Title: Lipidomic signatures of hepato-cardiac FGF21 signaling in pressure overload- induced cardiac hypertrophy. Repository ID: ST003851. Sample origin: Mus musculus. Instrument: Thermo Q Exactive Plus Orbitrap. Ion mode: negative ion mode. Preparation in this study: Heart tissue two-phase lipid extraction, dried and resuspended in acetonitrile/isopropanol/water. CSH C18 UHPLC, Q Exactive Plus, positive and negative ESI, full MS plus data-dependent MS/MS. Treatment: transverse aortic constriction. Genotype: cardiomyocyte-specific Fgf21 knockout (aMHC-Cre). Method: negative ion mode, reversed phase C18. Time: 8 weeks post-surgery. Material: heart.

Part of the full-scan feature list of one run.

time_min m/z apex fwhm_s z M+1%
8.52 244.8228 7.9e4 11 - -
8.52 309.1745 7.6e4 9 - -
8.52 164.9957 7.0e4 30 - -
8.52 381.0201 6.8e4 11 - -
8.54 180.8584 3.7e5 6 - -
8.54 177.8587 2.8e5 13 - -
8.54 178.8577 2.8e5 6 - -
8.54 182.8555 1.4e5 6 - -
8.54 182.8605 1.4e5 9 - -
8.54 786.5459 1.2e5 3 - -
8.54 772.5304 1.1e5 6 - -
8.54 317.0066 1.0e5 3 - -
8.54 207.8777 8.6e4 7 - -
8.54 399.0103 7.5e4 6 - -
8.54 583.0398 7.2e4 34 - -
8.54 453.0184 6.9e4 8 - -
8.54 661.0315 6.0e4 42 - -
8.55 174.8597 2.3e5 12 - -
8.55 179.8590 1.7e5 6 - -
8.55 730.6187 1.5e5 10 - -
8.55 916.4811 1.1e5 3 - -
8.55 180.8548 8.8e4 5 - -
8.55 859.5312 7.1e4 8 - -
8.55 589.0320 6.9e4 34 - -
8.55 834.5665 6.4e4 8 - -
8.55 201.8582 5.9e4 9 - -
8.56 206.8499 1.4e5 7 - -
8.56 209.8490 1.3e5 8 - -
8.56 210.8478 1.1e5 20 - -
8.56 243.8239 9.3e4 10 - -
8.56 233.0039 9.2e4 62 - -
8.56 445.0319 7.8e4 10 - -
8.56 477.0382 6.4e4 12 - -
8.56 527.0345 6.2e4 9 - -
8.56 483.0089 6.1e4 26 - -
8.56 327.1806 6.1e4 10 - -
8.56 321.0180 5.9e4 7 - -
8.57 212.8485 1.8e5 9 - -
8.57 853.6450 1.8e5 8 - -
8.57 246.8236 1.4e5 13 - -
8.57 1003.5231 8.0e4 10 - -
8.57 709.6471 7.5e4 18 - -
8.57 152.9956 6.5e4 46 - -
8.57 214.8507 6.5e4 5 - -
8.57 848.4553 6.4e4 9 - -
8.59 750.5361 2.4e5 15 - -
8.59 794.5718 1.2e5 8 - -
8.59 240.8249 9.3e4 11 - -
8.59 840.6223 6.8e4 14 - -
8.61 158.0810 4.0e5 39 - -
8.61 736.5298 3.7e5 8 1 45
8.61 906.6240 8.0e4 10 - -
8.61 545.0257 6.5e4 50 - -
8.61 968.5706 6.2e4 7 - -
8.62 455.0143 6.5e4 37 - -
8.64 242.9056 9.5e4 9 - -
8.64 212.9101 6.8e4 6 - -
8.64 579.0277 6.7e4 47 - -
8.65 818.5732 1.4e5 5 1 54
8.67 839.6196 1.2e5 12 - -
8.67 625.5168 8.3e4 6 - -
8.67 162.8872 7.9e4 26 - -
8.68 843.5932 1.4e5 16 - -
8.68 212.9973 9.1e4 57 - -
8.68 465.0181 8.7e4 34 - -
8.68 615.0463 6.1e4 28 - -
8.69 608.5266 3.8e5 9 1 38
8.69 265.0106 7.6e4 14 - -
8.69 726.5466 7.3e4 9 - -
8.69 543.0466 6.4e4 58 - -
8.69 397.0310 6.4e4 32 - -
8.70 777.6137 3.3e5 7 1 41
8.70 763.5490 1.4e5 8 - -
8.70 387.0268 1.1e5 14 - -
8.70 768.5470 8.7e4 8 - -
8.70 353.0245 7.8e4 28 - -
8.70 675.0470 7.5e4 33 - -
8.70 789.6143 7.4e4 8 - -
8.70 555.0465 6.1e4 22 - -
8.70 657.0569 6.1e4 13 - -
8.70 367.0040 6.0e4 3 - -
8.70 515.0517 6.0e4 26 - -
8.70 230.9880 6.0e4 12 - -
8.71 507.0282 6.3e4 12 - -
8.72 838.5970 1.3e5 12 - -
8.72 419.0330 7.7e4 54 - -
8.73 198.9409 4.0e5 23 - -
8.73 161.8928 3.7e5 28 - -
8.73 762.5451 2.6e5 8 - -
8.73 178.8873 1.4e5 28 - -
8.73 792.5773 1.2e5 11 1 50
8.73 234.9291 1.1e5 13 - -
8.73 230.9312 1.0e5 25 - -
8.73 233.9303 9.3e4 24 - -
8.73 469.0296 9.1e4 47 - -
8.73 204.9886 7.6e4 59 - -
8.73 197.0022 7.3e4 31 - -
8.73 368.9997 6.9e4 59 - -
8.73 160.9726 6.6e4 33 - -
8.73 293.1792 6.4e4 21 - -
8.73 639.0291 6.2e4 9 - -
8.74 202.9388 4.1e5 24 - -
8.74 944.5697 2.6e5 14 1 66
8.74 200.9392 2.4e5 22 - -
8.74 771.5750 2.2e5 11 - -
8.74 206.9416 2.1e5 24 - -
8.74 821.5677 9.5e4 14 - -
8.74 371.0152 8.3e4 53 - -
8.74 172.8886 8.3e4 21 - -
8.74 206.9719 7.0e4 22 - -
8.74 533.0426 6.5e4 21 - -
8.74 365.0054 6.3e4 13 - -
8.74 238.9320 6.0e4 19 - -
8.76 160.8850 2.3e5 25 - -
8.76 162.9976 9.4e4 24 - -
8.76 253.1194 7.7e4 32 - -
8.78 155.8858 2.8e5 25 - -
8.78 236.9299 1.4e5 24 - -
8.78 218.8772 1.1e5 37 - -
8.78 839.6001 7.3e4 10 - -
8.78 178.9767 7.1e4 21 - -
8.79 158.8848 3.1e5 25 - -
8.79 164.8879 1.3e5 25 - -
8.79 154.9729 1.0e5 16 - -
8.79 273.0168 9.2e4 30 - -
8.79 405.0174 8.4e4 36 - -
8.79 899.5830 8.2e4 14 - -
8.79 308.9980 6.3e4 27 - -
8.79 691.0417 6.0e4 32 - -
8.79 816.4503 6.0e4 10 - -
8.81 834.6044 2.0e5 13 - -
8.81 176.8865 9.5e4 24 - -
8.81 161.8882 7.5e4 16 - -
8.81 369.0361 7.3e4 30 - -
8.81 232.9295 7.2e4 14 - -
8.81 822.5609 7.2e4 12 - -
8.81 235.1085 6.8e4 44 - -
8.81 340.8598 6.3e4 15 - -
8.82 158.8919 3.6e5 26 - -
8.82 203.9402 2.3e5 24 - -
8.82 978.5232 2.1e5 12 - -
8.82 175.8877 8.7e4 19 - -
8.82 784.5502 7.6e4 14 - -
8.82 643.0409 7.4e4 27 - -
8.83 979.5225 3.0e5 16 1 63
8.83 847.5826 2.9e5 16 1 44
8.83 778.5405 1.4e5 9 - -
8.83 337.0297 9.7e4 26 - -
8.83 865.4529 7.6e4 16 - -
8.83 772.5777 6.2e4 11 - -
8.83 177.8879 6.2e4 20 - -
8.83 180.8893 5.9e4 25 - -
8.84 898.5807 1.7e5 14 - -
8.84 180.9724 1.2e5 21 - -
8.84 786.5450 6.7e4 10 1 80
8.84 593.0437 6.5e4 56 - -
8.85 857.6121 3.9e5 15 1 34
8.85 241.0101 9.7e4 29 - -
8.85 415.0214 9.3e4 29 - -
8.85 365.0247 7.3e4 34 - -
8.85 289.0117 7.3e4 40 - -
8.85 161.8883 6.8e4 10 - -
8.85 449.0237 6.3e4 9 - -
8.86 820.5643 1.6e5 15 - -
8.87 804.5564 1.2e5 10 1 51
8.87 283.0012 8.6e4 60 - -
8.87 356.9994 8.1e4 33 - -
8.87 497.0246 7.9e4 47 - -
8.87 305.0231 7.7e4 50 - -
8.89 323.0136 1.1e5 28 - -
8.89 437.0234 8.2e4 86 - -
8.89 447.0278 7.6e4 46 - -
8.89 182.9864 7.5e4 50 - -
8.89 226.9941 7.3e4 28 - -
8.89 479.0337 7.1e4 27 - -
8.90 342.8556 1.0e5 12 - -
8.90 341.8577 7.9e4 11 - -
8.90 218.1293 6.3e4 23 - -
8.90 399.0267 6.1e4 22 - -
8.92 321.0181 7.4e4 9 - -
8.92 257.0051 6.2e4 47 - -
8.93 569.0245 7.2e4 47 - -
8.93 487.0208 7.0e4 104 - -
8.94 319.0024 6.8e4 20 - -
8.95 451.0392 7.0e4 59 - -
8.95 519.0269 6.3e4 28 - -
8.97 178.8575 2.0e5 3 - -
8.97 212.9101 8.0e4 6 - -
8.97 307.0023 6.4e4 17 - -
8.97 557.0253 6.2e4 29 - -
8.98 423.0083 5.9e4 13 - -
9.02 246.8236 2.6e5 7 - -
9.02 210.8478 1.6e5 5 - -
9.02 582.5302 1.4e5 16 - -
9.03 179.8590 1.9e5 18 - -
9.03 283.2644 6.4e4 15 - -
9.03 577.0320 6.3e4 68 - -
9.03 605.0265 6.2e4 15 - -
9.03 587.0350 6.1e4 11 - -
9.05 212.8486 3.2e5 6 - -
9.05 725.6420 2.1e5 16 - -
9.05 179.8559 1.2e5 12 - -
9.05 917.4731 1.2e5 16 - -
9.05 477.0379 6.7e4 24 - -
9.05 230.9881 6.5e4 13 - -
9.05 367.0041 6.2e4 24 - -
9.06 210.8478 1.8e5 11 - -
9.06 206.8500 1.6e5 17 - -
9.06 349.0133 9.5e4 16 - -
9.06 184.8576 8.1e4 13 - -
9.06 665.0440 7.4e4 19 - -
9.06 297.2437 7.3e4 30 - -
9.06 591.0474 7.1e4 14 - -
9.06 236.9788 6.5e4 15 - -
9.06 513.0189 6.4e4 25 - -
9.06 493.0130 6.4e4 14 - -
9.06 585.0565 6.1e4 8 - -
9.07 882.4605 3.4e5 8 1 49
9.07 178.8577 3.3e5 14 - -
9.07 914.4711 2.6e5 13 - -
9.07 864.4707 2.5e5 8 1 52
9.07 208.8483 8.1e4 18 - -
9.07 399.0102 8.0e4 12 - -
9.07 267.0097 7.9e4 7 - -
9.07 659.0357 7.2e4 23 - -
9.07 181.8561 6.8e4 18 - -
9.07 653.0443 6.5e4 3 - -
9.07 559.0413 6.5e4 34 - -
9.08 834.5281 2.3e5 15 1 47
9.08 673.0515 6.2e4 32 - -
9.08 527.0349 6.2e4 40 - -
9.08 499.0413 6.2e4 6 - -
9.08 381.0199 6.0e4 26 - -
9.10 445.0318 6.3e4 32 - -
9.10 563.0166 6.2e4 9 - -
9.11 214.8507 1.3e5 14 - -
9.11 211.8462 6.9e4 15 - -
9.11 317.0060 6.2e4 16 - -
9.11 663.0474 5.9e4 16 - -
9.12 174.8598 3.0e5 16 - -
9.12 182.8605 2.2e5 16 - -
9.12 801.5652 1.7e5 9 - -
9.12 815.6290 1.4e5 13 - -
9.12 463.0227 9.1e4 5 - -
9.12 230.9878 6.6e4 3 - -
9.13 176.8583 2.4e5 14 - -
9.13 746.6157 2.2e5 18 1 23
9.13 158.8917 2.1e5 5 - -
9.13 182.8555 1.6e5 16 - -
9.13 211.8492 1.2e5 16 - -
9.13 633.0375 6.6e4 19 - -
9.13 391.0029 6.0e4 7 - -
9.15 892.4814 2.6e5 7 1 45
9.15 180.8549 1.1e5 14 - -
9.15 212.8450 6.4e4 13 - -
9.16 209.8490 2.0e5 16 - -
9.16 214.8457 1.1e5 12 - -
9.16 413.0260 8.5e4 19 - -
9.17 584.5267 1.6e5 9 - -
9.17 205.8770 1.1e5 21 - -
9.19 166.0862 8.8e4 61 - -
9.19 474.2864 7.6e4 30 - -
9.20 304.8661 7.8e4 13 - -
9.20 1044.8575 6.9e4 58 - -
9.22 941.4854 1.7e5 8 1 63
9.22 821.5908 1.7e5 9 1 32
9.22 206.8784 6.7e4 31 - -
9.22 302.8654 5.9e4 16 - -
9.24 818.5719 1.0e5 9 1 53
9.25 240.8250 4.0e5 17 - -
9.25 334.8557 2.7e5 15 - -
9.25 242.8233 2.7e5 15 - -
9.25 335.8567 1.6e5 15 - -
9.25 338.8581 1.5e5 16 - -
9.25 332.8561 1.4e5 14 - -
9.25 243.9058 1.2e5 11 - -
9.25 337.0298 7.0e4 26 - -
9.26 199.8502 3.7e5 12 - -
9.26 820.5871 3.1e5 9 - -
9.26 201.8582 2.7e5 17 - -
9.26 333.8567 2.3e5 15 - -
9.26 197.0023 7.5e4 25 - -
9.26 230.9881 7.4e4 5 - -
9.28 840.6132 1.1e5 11 1 63
9.29 336.8564 3.9e5 17 1 12
9.29 245.8243 2.6e5 16 - -
9.29 248.8257 2.5e5 14 - -
9.29 230.9313 7.5e4 17 - -
9.29 202.8564 6.6e4 22 - -
9.30 330.8577 1.9e5 15 - -
9.30 198.9035 1.5e5 9 - -
9.30 227.9066 9.8e4 9 - -
9.30 247.8238 7.9e4 13 - -
9.32 245.8947 2.7e5 8 - -
9.32 178.8577 1.1e5 8 - -
9.32 217.8777 9.3e4 9 - -
9.32 359.8462 8.7e4 11 - -
9.32 240.9112 6.8e4 10 - -
9.32 228.9054 6.4e4 14 - -
9.33 183.9162 1.3e5 10 - -
9.33 216.8532 1.2e5 16 - -
9.33 215.8454 6.1e4 11 - -
9.34 868.6086 3.2e5 9 1 51
9.34 342.8557 9.5e4 10 - -
9.34 212.9102 9.4e4 19 - -
9.34 770.5720 8.4e4 9 1 58
9.34 206.9720 7.0e4 13 - -
9.34 233.9303 6.6e4 21 - -
9.34 495.0287 6.1e4 22 - -
9.35 158.8919 3.3e5 26 - -
9.35 161.8883 6.6e4 21 - -
9.37 834.6033 9.0e4 12 - -
9.37 180.9724 8.2e4 12 - -
9.38 200.9392 2.0e5 19 - -
9.38 162.8873 8.2e4 17 - -
9.38 172.8886 6.8e4 19 - -
9.40 369.0362 5.9e4 26 - -
9.41 712.5296 2.4e5 10 1 46
9.41 810.5283 8.0e4 11 - -
9.41 220.9838 7.5e4 10 - -
9.41 397.0310 6.3e4 19 - -
9.43 844.5954 1.1e5 36 - -
9.43 841.6448 7.3e4 9 - -
9.43 365.0248 6.8e4 23 - -
9.43 431.0159 6.0e4 12 - -
9.43 1143.8506 5.9e4 20 - -
9.44 253.1194 6.5e4 25 - -
9.44 655.0416 6.0e4 7 - -
9.44 283.2645 6.0e4 8 - -
9.47 892.4712 1.6e5 14 - -
9.47 1486.0843 1.4e5 9 1 100
9.47 858.4604 8.5e4 8 - -
9.47 333.0186 6.0e4 19 - -
9.47 565.0488 5.9e4 26 - -
9.48 920.4204 2.4e5 9 1 48
9.48 917.4211 2.0e5 10 - -
9.48 210.8476 1.8e5 5 - -
9.48 916.4202 1.3e5 7 - -
9.48 914.4218 1.1e5 10 - -
9.48 212.8449 7.5e4 17 - -
9.48 235.1449 7.2e4 94 - -
9.48 591.0476 6.1e4 16 - -
9.50 838.5971 3.1e5 15 - -
9.50 918.4211 2.2e5 7 1 75
9.50 313.1650 6.6e4 25 - -
9.50 353.2011 6.3e4 41 - -
9.50 321.0181 6.1e4 24 - -
9.53 178.8577 3.6e5 13 - -
9.53 224.9972 6.7e4 8 - -
9.54 725.6422 2.8e5 20 - -
9.54 850.4692 1.8e5 10 1 69
9.54 214.8507 1.4e5 17 - -
9.54 214.8457 1.1e5 9 - -
9.54 481.0128 1.1e5 16 - -
9.54 180.8549 1.1e5 20 - -
9.54 184.8576 7.6e4 17 - -
9.54 840.6034 7.2e4 8 - -
9.54 773.8380 6.4e4 7 - -
9.56 210.8477 1.9e5 4 - -
9.56 367.0036 7.2e4 6 - -
9.56 419.0331 6.4e4 52 - -
9.56 775.2538 6.3e4 6 - -
9.58 872.4761 3.8e5 6 1 58
9.58 729.6162 3.8e5 18 1 49
9.58 922.4759 3.3e5 13 - -
9.58 842.5329 2.9e5 10 1 54
9.58 159.9744 2.7e5 336 - -
9.58 1326.0719 1.6e5 4 1 66
9.58 900.4866 1.2e5 9 - -
9.58 309.1745 9.5e4 14 - -
9.58 477.0384 8.9e4 8 - -
9.58 293.1796 7.3e4 37 - -
9.58 609.0385 6.0e4 64 - -
9.59 780.5546 4.1e5 9 1 58
9.59 550.5214 2.1e5 8 1 47
9.59 650.4465 1.6e5 5 - -
9.59 1142.8475 1.5e5 43 - -
9.59 1008.9013 9.4e4 15 - -
9.59 956.4331 8.3e4 8 - -
9.59 859.6184 8.2e4 5 - -
9.59 353.0251 6.9e4 7 - -
9.59 615.0463 6.6e4 9 - -
9.59 1007.8981 6.6e4 15 - -
9.59 537.0385 6.4e4 6 - -
9.59 659.0355 6.1e4 11 - -
9.59 493.0129 6.0e4 8 - -
9.59 575.0531 5.9e4 23 - -
9.60 209.8490 2.1e5 17 - -
9.60 839.6003 1.7e5 12 - -
9.60 311.1638 1.5e5 119 - -
9.60 211.8492 1.2e5 15 - -
9.60 161.9124 1.1e5 57 - -
9.60 208.8483 1.0e5 17 - -
9.60 474.2864 1.0e5 27 - -
9.60 445.0320 8.7e4 16 - -
9.60 701.5840 7.6e4 10 - -
9.60 181.8561 6.9e4 20 - -
9.60 607.0596 6.5e4 19 - -
9.60 535.0226 6.3e4 5 - -
9.60 207.0113 6.3e4 12 - -
